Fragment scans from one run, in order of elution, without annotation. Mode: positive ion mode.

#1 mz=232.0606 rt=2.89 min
strong (>30%): 223.033 205.016 181.037 163.028 158.033 145.063 145.015 127.006 121.065 105.070 98.972
medium (5-30%): 227.055 225.043 224.024 219.034 213.041 209.055 164.075 163.074 157.084 146.058 135.137 135.080 134.974 133.062 131.054 123.034 122.032 116.058 115.053 106.074 105.046 103.056 95.050 93.063 76.920

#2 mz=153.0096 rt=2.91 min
strong (>30%): 150.963 141.015 140.980 123.008 118.015 110.017 104.996 101.013 97.007 78.997 74.928
medium (5-30%): 143.960 141.985 139.003 137.925 136.987 132.965 132.013 122.968 120.990 114.993 111.023 109.009 108.986 108.924 92.008 79.020 78.967 76.004

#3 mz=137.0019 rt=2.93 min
strong (>30%): 104.013 95.999 95.008 86.993
medium (5-30%): 116.005 102.955 86.003 77.988 76.998
weak (<5%): 125.012 120.962 116.993 113.019 109.983 109.955 109.109 107.990 105.949 105.003 100.938 96.122 95.132 92.985 90.897 87.998 87.894 86.963 83.895 83.017 78.986 78.015 77.900 74.011

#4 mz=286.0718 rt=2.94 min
strong (>30%): 253.041 235.032 193.040 175.030 157.018 139.005 115.055
medium (5-30%): 254.046 243.065 235.063 229.038 225.044 217.022 215.058 205.014 194.043 188.080 185.099 183.099 167.003 153.997 152.027 147.077 143.085 134.978 130.083 130.047 129.061 119.946 119.084 117.068 116.062 101.991 91.054 81.019 79.022

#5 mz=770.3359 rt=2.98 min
strong (>30%): 394.188 377.161 277.108 231.103 213.091 185.096 83.048
medium (5-30%): 378.166 278.114 259.096 249.114 241.087 214.098 204.112 203.106 201.092 189.091 186.104 175.109 173.060 171.080 167.086 161.094 159.083 157.100 149.059 147.082 145.064 143.085 142.078 133.065 131.084 129.069 121.065 117.069 105.069

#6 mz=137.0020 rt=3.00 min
strong (>30%): 104.013 95.998 95.009 86.993
medium (5-30%): 116.005 102.954 97.005 86.003 80.013 77.986 76.998
weak (<5%): 134.982 124.995 120.967 119.919 116.993 108.085 108.017 107.992 105.002 99.003 96.077 95.963 94.975 91.991 87.929 86.093 78.993 78.009 74.011 70.984

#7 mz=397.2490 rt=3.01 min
strong (>30%): 397.250 136.112
medium (5-30%): 137.117 131.049 105.070
weak (<5%): 351.242 297.135 269.152 267.142 234.146 226.155 220.139 216.136 203.141 197.081 197.008 195.099 188.141 157.088 139.039 136.073 133.114 132.101 130.083 127.075 113.059 112.076 111.082 105.043 104.060 103.053 95.084 93.057 91.055 87.042 74.022

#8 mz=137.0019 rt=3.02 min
strong (>30%): 104.014 95.999 95.009 86.993 86.003
medium (5-30%): 125.012 116.005 107.000 97.001 90.006 88.000 87.930 77.987 74.010
weak (<5%): 120.965 113.073 113.021 110.989 107.988 100.938 99.093 99.005 89.898 83.015 78.985 78.014 76.996

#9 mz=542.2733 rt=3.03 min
strong (>30%): 542.278 404.224
medium (5-30%): 527.253 405.230 386.213
weak (<5%): 528.261 482.261 440.246 422.236 381.222 362.176 356.165 344.163 334.149 330.157 318.146 270.109 268.099 252.100 244.100 226.086 218.079 204.064 199.145 190.051 188.071 185.133 183.116 178.052 175.147 171.117 159.117 157.102 143.086 133.102 119.085

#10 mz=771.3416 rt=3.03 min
strong (>30%): 771.347 306.133
medium (5-30%): 753.335 671.299 670.290 653.287 407.194 406.180 388.176 307.138 278.134 160.075 149.058 83.048
weak (<5%): 754.353 752.380 572.221 395.122 260.130 230.073 224.092 199.117 199.077 187.082 186.100 185.090 175.116 168.058 158.072 155.093 149.096 143.084 137.058 126.056 112.075 107.089

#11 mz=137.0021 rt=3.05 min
strong (>30%): 104.014 95.998 95.009 86.993
medium (5-30%): 116.005 107.997 105.009 97.004 86.002 77.986
weak (<5%): 129.949 126.011 118.000 109.989 106.998 102.955 99.988 90.947 90.040 90.000 87.992 87.927 87.061 86.970 76.998 74.975 74.013

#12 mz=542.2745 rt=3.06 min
strong (>30%): 542.279 404.225
medium (5-30%): 527.259 386.211 381.219 356.167 250.087 204.073 185.133 178.051 176.067 175.146 171.121 135.117 119.089
weak (<5%): 405.195 377.229 374.177 348.151 314.111 292.122 274.163 244.094 240.107 229.153 190.088 190.049 187.115 169.104 160.075 155.104 154.874 151.043 109.103 81.069 79.021

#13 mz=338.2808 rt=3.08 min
strong (>30%): 338.281
medium (5-30%): 226.157 166.134 142.086 116.069
weak (<5%): 321.087 254.213 228.193 227.156 226.122 221.156 217.981 199.969 198.125 198.070 197.972 157.102 155.983 154.132 153.128 152.112 140.070 139.087 125.109 125.006 124.085 114.047 111.091 101.949 100.079 97.076 96.072 95.063 82.063 74.060 70.065

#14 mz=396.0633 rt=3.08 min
strong (>30%): 336.056 113.062 79.021
medium (5-30%): 394.016 380.069 379.329 365.065 354.042 353.046 345.070 337.077 334.035 327.045 310.043 275.118 257.111 218.785 215.021 203.143 186.108 185.015 181.148 174.092 173.095 163.068 162.097 157.101 145.099 139.076 130.068 127.077 123.046 119.086 110.109 107.082 93.067

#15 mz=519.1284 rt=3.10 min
strong (>30%): 380.090
medium (5-30%): 519.133 501.122 473.126 395.076 381.093 379.082 366.111 366.070 365.065 363.087 351.087 348.094 337.073 334.084 333.074 259.058 228.077 227.071 153.055 137.060
weak (<5%): 504.107 502.122 396.082 382.067 367.077 364.089 362.084 349.071 335.089 320.104 306.085 305.080 301.092 277.085 260.070

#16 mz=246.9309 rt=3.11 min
strong (>30%): 186.928 171.904 168.916 159.007 153.893 143.984 143.011
medium (5-30%): 204.940 189.913 187.001 168.991 141.994 140.997 125.001 108.913 99.002 90.903
weak (<5%): 209.260 191.914 190.919 187.928 177.018 176.985 173.905 171.978 170.982 154.896 145.102 135.845 126.920 118.911 107.048 106.944 105.042 91.056 87.901

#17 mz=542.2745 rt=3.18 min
strong (>30%): 542.277
medium (5-30%): 527.251 405.228 404.224 386.213 204.065 178.048
weak (<5%): 528.258 500.262 482.267 422.237 387.216 362.175 344.165 330.152 316.134 310.149 302.117 296.128 292.131 270.117 268.095 254.085 225.163 197.133 190.051 183.117 176.070 170.108 169.104 159.114 158.105 157.102 119.084 107.084 105.070

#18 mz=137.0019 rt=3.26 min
strong (>30%): 116.006 104.015 95.998 95.008 86.992 86.003
medium (5-30%): 125.013 115.003 113.020 97.001 94.002 87.995 86.869 86.102 79.020 78.994 77.986 74.014
weak (<5%): 129.004 120.962 118.947 103.922 102.950 95.079 92.923 78.013

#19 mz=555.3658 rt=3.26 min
strong (>30%): 289.176 249.082 243.064 231.064 215.069 205.048 203.063 201.056 139.040 136.077 124.053
medium (5-30%): 491.114 390.276 357.104 347.185 339.088 290.186 268.139 263.091 261.078 257.040 250.080 234.050 233.037 229.054 219.069 216.074 205.087 179.080 176.037 175.074 163.035 151.038 137.065 120.075 103.064

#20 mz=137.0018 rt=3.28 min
strong (>30%): 104.015 95.998 95.009 86.993 86.004
medium (5-30%): 125.007 116.005 108.009 105.016 97.003 88.002 77.987
weak (<5%): 134.984 120.962 120.002 118.996 118.946 105.000 96.132 94.061 86.938 78.985 78.017 76.997 75.081

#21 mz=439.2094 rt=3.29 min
strong (>30%): 439.210
weak (<5%): 424.190 383.155 355.152 351.166 347.093 329.120 327.199 326.237 321.157 319.066 311.129 310.082 302.018 298.123 295.133 294.133 288.139 283.128 257.019 250.879 245.127 237.099 232.068 220.107 208.062 189.112 188.115 185.095 172.092 149.195 149.134 107.090 97.101 95.087 73.065

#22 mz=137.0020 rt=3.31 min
strong (>30%): 95.999 95.009 86.992 77.986
medium (5-30%): 126.004 125.008 120.960 118.991 116.006 108.013 107.990 104.014 102.954 92.987 91.110 87.995 86.005 85.988 76.995 74.975 71.007 70.979
weak (<5%): 134.974 109.008 105.939 104.104 103.929 101.997 98.008 91.983 87.923 72.934

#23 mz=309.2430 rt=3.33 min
strong (>30%): 277.220 248.971 231.118 222.114 210.130 201.116 188.968 170.956 161.058 152.987 152.944 134.977 109.102 107.085 93.071 74.931
medium (5-30%): 283.124 240.123 230.958 192.108 189.968 179.142 173.945 163.111 150.064 148.066 147.115 144.067 133.102 123.081 119.085 95.084 91.053 88.992 81.069 79.051

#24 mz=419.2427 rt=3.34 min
strong (>30%): 419.237 97.065
medium (5-30%): 383.226 359.199 291.177 286.154 285.189 263.168 261.103 245.101 229.160 226.138 223.143 221.115 211.100 206.117 181.091 174.107 172.122 169.085 161.135 161.096 153.057 137.098 131.087 125.095 123.080 119.086 111.080 109.059 105.071 95.082 83.017
weak (<5%): 371.216 347.183 251.168

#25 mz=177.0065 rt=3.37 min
strong (>30%): 116.005 104.014 96.006 95.009 86.002
medium (5-30%): 147.007 146.012 126.009 125.010 118.990 117.999 117.004 108.994 105.013 97.000 87.991 86.993 76.997
weak (<5%): 137.998 120.963 109.991 108.006 107.029 107.002 98.987 95.034 94.980 91.052 86.069 78.985 77.986 74.973

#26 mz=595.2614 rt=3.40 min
strong (>30%): 571.155 556.258 425.100 397.313 321.048 279.037 261.021 253.196 237.030 219.016 105.070
medium (5-30%): 572.155 569.140 557.260 556.763 405.069 383.098 358.100 345.039 337.227 283.243 271.203 255.050 254.194 205.039 201.007 181.123 177.009 159.113 158.999 157.101 149.129 147.113 133.103 121.097 107.085

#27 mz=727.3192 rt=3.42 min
strong (>30%): 387.202 345.192 309.170 225.112 211.098 169.050 127.039 109.029 99.081
medium (5-30%): 388.207 347.174 331.179 329.167 281.141 267.119 212.102 210.091 197.081 195.107 181.084 170.056 159.116 133.106 99.047 97.064 97.028 85.064 83.048 71.084
weak (<5%): 381.210 345.145 327.176 227.097 226.089 209.082 121.063

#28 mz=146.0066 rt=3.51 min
strong (>30%): 134.917 116.006 95.999 95.008
medium (5-30%): 138.975 136.937 136.911 135.922 130.967 125.963 124.979 123.919 121.939 116.908 113.945 109.972 108.958 107.991 107.950 107.915 100.914 99.895 91.930 90.940 89.936 89.914 88.968 87.976 86.001 79.021 77.989 72.937

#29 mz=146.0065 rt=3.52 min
strong (>30%): 116.909 104.014 97.006 95.996 95.008 90.948 88.966 86.992 86.003 70.956
medium (5-30%): 140.960 138.949 136.916 135.919 134.919 125.959 125.009 124.983 118.924 116.007 111.939 108.947 107.925 106.977 105.005 98.961 97.881 91.942 89.971 89.912 88.904 88.000 87.877 87.099 72.935 71.926

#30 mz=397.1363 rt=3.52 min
strong (>30%): 301.091 261.064 195.055 195.023 158.998
medium (5-30%): 379.319 345.092 342.028 333.131 318.819 301.061 293.310 289.027 287.103 275.051 271.011 260.055 243.058 235.052 225.006 211.101 207.057 197.080 189.051 189.009 177.039 165.005 163.001 155.010 153.058 123.119 109.027 98.975 93.072 84.961 83.049

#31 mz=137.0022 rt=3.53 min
strong (>30%): 116.006 104.014 95.999 95.009 86.992 86.004
medium (5-30%): 125.013 118.948 108.994 108.008 102.954 87.999 78.012 77.987
weak (<5%): 134.979 106.999 97.003 96.123 91.987 87.927 86.963 73.980

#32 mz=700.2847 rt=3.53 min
strong (>30%): 700.290 413.179
medium (5-30%): 414.182 395.169 209.044
weak (<5%): 698.747 664.931 621.261 613.128 572.506 550.126 460.182 459.191 441.669 415.191 402.204 328.092 327.111 310.142 309.093 281.131 243.120 228.938 211.094 210.968 210.050 188.119 177.128 169.044 161.132 133.103 127.038 120.085 109.030 85.064 83.048

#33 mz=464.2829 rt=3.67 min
strong (>30%): 386.270 368.263 166.087
medium (5-30%): 387.273 369.270 255.177 247.169 147.117 138.090 96.045
weak (<5%): 326.244 285.190 273.186 270.179 241.160 231.159 229.158 209.140 205.168 205.127 187.147 187.115 185.097 173.098 171.116 167.087 164.111 145.100 140.110 135.085 133.100 121.098 107.084 105.069 95.084 81.026

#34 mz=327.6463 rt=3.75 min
strong (>30%): 316.126 310.127 297.109 292.120 289.092 269.128 266.072 256.096 250.111 238.129 230.110 230.050 228.093 222.102 211.135 207.087 203.075 191.076 188.926 187.081 178.017 174.094 170.065 152.988 148.047 146.069 145.102 141.026 133.062 129.069 124.047 123.115 95.085

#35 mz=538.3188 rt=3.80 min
strong (>30%): 402.266 385.257 384.255 366.244 275.092 257.080
medium (5-30%): 478.139 460.308 367.243 341.234 330.211 323.242 314.243 314.166 271.169 253.168 239.143 238.168 226.173 220.151 218.153 211.151 197.137 183.119 173.130 173.100 171.116 169.101 161.091 147.079 145.105 138.092 119.082 105.069 95.085 95.048

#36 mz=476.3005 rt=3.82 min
strong (>30%): 476.305 433.238 419.260 401.260 400.253 337.203 253.160 251.147 236.149 194.101 166.090 161.095 157.103 119.085 96.043
medium (5-30%): 418.268 416.252 384.251 304.165 258.185 245.146 243.121 237.034 230.155 229.160 223.148 222.117 200.084 195.106 189.090 183.117 174.105 172.116 171.122 169.098 158.108

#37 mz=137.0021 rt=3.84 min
strong (>30%): 104.014 95.997 95.010 86.993 77.987
medium (5-30%): 120.980 116.004 94.989 88.916 87.999 87.928 86.003 79.901 77.000
weak (<5%): 123.945 120.952 118.946

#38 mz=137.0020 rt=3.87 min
strong (>30%): 104.016 95.999 95.009 86.992 86.003
medium (5-30%): 134.971 125.009 116.005 109.987 99.005 97.003 95.097 94.000 87.999 87.926 79.021 77.988 76.997 74.952
weak (<5%): 105.929 89.111

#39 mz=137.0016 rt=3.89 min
strong (>30%): 104.014 95.999 95.009 86.992
medium (5-30%): 125.011 116.074 113.020 105.009 98.985 97.002 87.103 86.875 86.002 80.011 79.022 78.012 77.988 74.973
weak (<5%): 124.990 116.010 108.925 107.990 107.016 107.002 88.995 87.990 87.017 78.098

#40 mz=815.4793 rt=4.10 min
strong (>30%): 815.474 797.468 780.466 779.465 761.447 743.442 622.348 596.377 166.085 149.132 107.085 93.071
medium (5-30%): 799.489 798.498 781.482 762.444 744.443 614.393 613.320 599.311 573.335 571.314 478.233 442.291 436.252 432.254 422.241 400.249 389.234 362.245 189.126 159.117 138.094 135.118 121.101 119.084

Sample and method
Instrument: Maxis II HD Bruker q-TOF
Study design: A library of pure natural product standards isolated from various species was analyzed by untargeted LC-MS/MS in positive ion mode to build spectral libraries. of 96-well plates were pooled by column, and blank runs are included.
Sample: run type: standard
Title: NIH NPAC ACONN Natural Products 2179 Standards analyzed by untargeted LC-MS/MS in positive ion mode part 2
